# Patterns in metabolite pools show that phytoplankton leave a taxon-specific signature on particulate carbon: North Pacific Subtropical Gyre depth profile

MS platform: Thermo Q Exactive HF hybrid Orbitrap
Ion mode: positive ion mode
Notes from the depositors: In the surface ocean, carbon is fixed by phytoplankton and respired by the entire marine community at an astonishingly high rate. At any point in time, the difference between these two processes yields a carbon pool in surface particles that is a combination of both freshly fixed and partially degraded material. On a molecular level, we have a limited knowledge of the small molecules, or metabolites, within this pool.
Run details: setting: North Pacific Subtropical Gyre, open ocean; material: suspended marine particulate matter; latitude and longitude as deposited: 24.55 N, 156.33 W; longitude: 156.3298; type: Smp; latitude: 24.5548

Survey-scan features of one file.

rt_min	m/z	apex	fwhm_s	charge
0.73	182.079	4.6e5	3	-
0.73	236.072	4.2e6	4	1
0.73	158.964	3.5e6	2	-
0.73	90.977	3.2e6	2	-
0.73	330.903	3.1e6	2	1
0.73	352.898	3.1e6	2	-
0.73	204.957	3.0e6	3	1
0.73	410.857	2.6e6	2	-
0.73	162.113	2.3e6	3	1
0.73	398.891	2.1e6	2	1
0.73	412.854	1.7e6	2	-
0.73	478.844	1.3e6	2	-
0.73	456.850	1.3e6	2	-
0.73	470.813	1.2e6	2	-
0.73	284.910	1.1e6	2	-
0.73	232.897	1.0e6	2	-
0.73	354.895	1.0e6	2	-
0.73	524.838	9.9e5	2	-
0.73	458.847	9.7e5	2	-
0.73	536.803	9.4e5	2	-
0.73	546.832	9.4e5	2	-
0.73	480.841	9.3e5	2	-
0.73	538.800	8.0e5	2	-
0.73	422.882	7.8e5	1	-
0.73	514.809	7.6e5	2	-
0.73	336.852	6.9e5	3	-
0.73	526.834	6.7e5	2	-
0.73	280.891	6.5e5	3	-
0.73	584.793	6.3e5	2	-
0.73	582.796	6.1e5	2	-
0.73	614.819	6.0e5	1	-
0.73	404.840	5.9e5	2	-
0.73	548.829	5.8e5	1	-
0.73	604.791	5.6e5	2	-
0.73	210.906	5.4e5	3	-
0.73	606.788	5.3e5	2	-
0.73	242.926	5.2e5	2	-
0.73	642.752	4.7e5	2	-
0.74	226.952	1.4e7	2	1
0.74	98.058	8.9e6	3	1
0.74	272.945	5.9e6	2	1
0.74	257.147	5.8e6	3	1
0.74	179.074	3.3e6	2	-
0.74	420.885	2.4e6	2	-
0.74	288.922	2.4e6	2	-
0.74	278.894	2.2e6	3	-
0.74	340.932	1.9e6	2	1
0.74	362.927	1.7e6	2	-
0.74	408.920	1.3e6	2	-
0.74	488.873	1.3e6	2	-
0.74	193.155	1.2e6	3	-
0.74	466.879	1.1e6	2	-
0.74	430.914	1.1e6	2	-
0.74	318.938	9.6e5	2	1
0.74	346.881	8.9e5	2	-
0.74	294.939	8.1e5	2	-
0.74	534.866	7.6e5	2	-
0.74	308.909	7.2e5	3	1
0.74	413.267	7.1e5	4	1
0.74	169.046	7.1e5	3	-
0.74	556.861	6.7e5	1	-
0.74	414.869	6.5e5	2	-
0.74	592.825	6.1e5	2	-
0.74	152.947	5.9e5	3	-
0.74	476.907	5.9e5	2	-
0.74	392.874	5.8e5	2	-
0.74	291.977	5.7e5	2	-
0.74	376.896	5.5e5	2	-
0.74	602.854	5.4e5	2	-
0.74	594.822	5.0e5	2	-
0.74	468.876	4.8e5	2	-
0.74	193.974	4.7e5	3	-
0.74	498.902	4.5e5	2	-
0.74	104.108	7.0e6	3	1
0.74	220.935	1.9e6	3	-
0.74	265.016	1.6e6	3	1
0.74	176.128	1.4e6	3	-
0.74	200.987	9.1e5	3	-
0.74	192.062	8.4e5	4	-
0.74	334.915	7.6e5	2	-
0.74	280.993	6.1e5	3	-
0.74	324.887	5.9e5	3	-
0.74	356.910	5.7e5	2	-
0.74	386.925	5.3e5	2	-
0.74	402.903	4.6e5	2	-
0.75	118.087	3.8e7	3	1
0.75	151.035	2.4e7	5	1
0.75	123.041	1.9e7	8	1
0.75	128.020	1.1e7	4	1
0.75	125.987	6.8e6	4	1
0.75	167.013	5.9e6	4	1
0.75	110.009	4.9e6	4	1
0.75	144.102	3.5e6	3	1
0.75	152.036	3.0e6	4	1
0.75	141.051	3.0e6	8	1
0.75	164.067	2.8e6	8	1
0.75	100.025	2.8e6	6	1
0.75	143.997	2.6e6	4	-
0.75	242.000	1.5e6	3	1
0.75	129.020	1.4e6	4	-
0.75	175.119	9.9e5	3	-
0.75	239.967	9.0e5	3	-
0.75	111.010	5.9e5	4	-
0.75	257.977	5.0e5	2	-
0.75	146.118	6.1e6	2	1
0.75	97.992	3.3e6	5	-
0.75	179.005	2.0e6	3	1
0.75	143.082	1.3e6	3	-
0.75	139.018	1.2e6	5	-
0.75	166.084	1.1e6	3	-
0.75	177.064	8.4e5	2	-
0.75	180.073	8.3e5	9	2
0.75	116.071	6.3e5	3	-
0.76	155.082	8.7e6	3	1
0.76	160.037	3.7e6	2	1
0.76	135.003	2.0e6	2	-
0.76	102.034	1.4e6	5	-
0.76	277.116	1.1e6	2	-
0.76	158.118	7.3e5	2	-
0.76	94.046	5.8e5	6	-
0.76	270.978	5.0e5	1	-
0.76	174.014	1.1e6	1	-
0.76	176.011	5.5e5	2	-
0.77	117.103	2.8e6	3	1
0.77	170.118	5.5e5	2	-
0.77	106.087	9.3e5	3	-
0.77	115.087	5.3e5	5	-
0.77	97.077	5.0e5	5	-
0.77	100.076	4.7e5	3	-
0.79	286.156	2.1e6	1	-
0.79	254.987	8.3e5	9	1
0.79	256.821	5.4e5	7	-
0.79	187.058	4.7e5	2	-
0.79	151.144	7.9e7	2	1
0.79	284.159	4.5e6	1	-
0.79	247.129	8.5e5	2	-
0.79	160.133	6.6e5	3	-
0.79	204.123	5.7e5	4	-
0.79	209.091	5.4e5	1	-
0.79	152.141	5.0e5	2	-
0.80	133.099	8.7e5	3	-
0.80	112.051	4.1e6	2	-
0.80	135.067	1.0e6	1	-
0.81	132.102	8.8e6	7	1
0.81	118.123	2.1e6	2	-
0.81	189.005	1.5e6	2	-
0.81	186.055	1.2e6	2	-
0.81	167.023	1.2e6	2	-
0.81	227.082	1.0e6	2	-
0.81	269.126	9.4e5	2	-
0.81	204.066	7.2e5	1	-
0.81	246.964	5.9e5	2	-
0.81	202.033	5.6e5	2	-
0.81	348.071	3.7e6	2	1
0.81	353.056	2.6e6	2	1
0.81	141.007	2.4e6	6	1
0.81	370.053	2.1e6	2	1
0.81	375.038	1.5e6	2	1
0.81	182.033	1.4e6	6	1
0.81	159.017	1.2e6	7	1
0.81	392.035	9.8e5	2	1
0.81	397.020	7.1e5	2	1
0.81	117.991	6.5e5	12	1
0.81	226.550	6.5e5	2	-
0.81	136.062	5.6e5	2	-
0.81	206.037	5.2e5	2	-
0.83	141.066	1.2e6	3	-
0.83	164.921	1.5e6	10	-
0.84	138.055	1.7e7	4	1
0.84	244.958	4.6e5	7	1
0.85	127.039	3.8e6	1	-
0.85	101.072	9.7e5	5	-
0.85	163.133	9.6e5	1	-
0.85	136.062	9.6e5	1	-
0.85	130.087	9.0e5	1	-
0.85	110.061	8.9e5	1	-
0.85	111.092	7.1e5	8	-
0.85	96.045	6.6e5	2	-
0.85	126.103	5.9e5	5	-
0.85	129.053	5.8e5	5	-
0.86	131.082	8.6e5	4	1
0.88	157.097	1.8e6	5	1
0.88	152.071	1.3e6	2	-
0.88	176.128	6.2e5	3	-
0.89	170.118	1.8e6	2	1
0.89	214.090	3.3e7	186	1
0.89	158.027	2.7e6	172	-
0.89	141.001	1.6e6	178	1
0.90	153.074	4.6e6	1	1
0.90	171.085	3.0e6	2	1
0.90	193.090	1.4e6	2	-
0.90	112.051	1.3e6	2	-
0.90	160.133	1.1e6	2	1
0.90	204.123	8.4e5	2	-
0.90	124.040	3.7e6	1	1
0.90	166.087	3.5e6	2	1
0.90	348.071	2.3e6	1	1
0.90	370.053	1.1e6	1	1
0.90	158.118	9.3e5	2	-
0.91	158.154	6.2e6	2	1
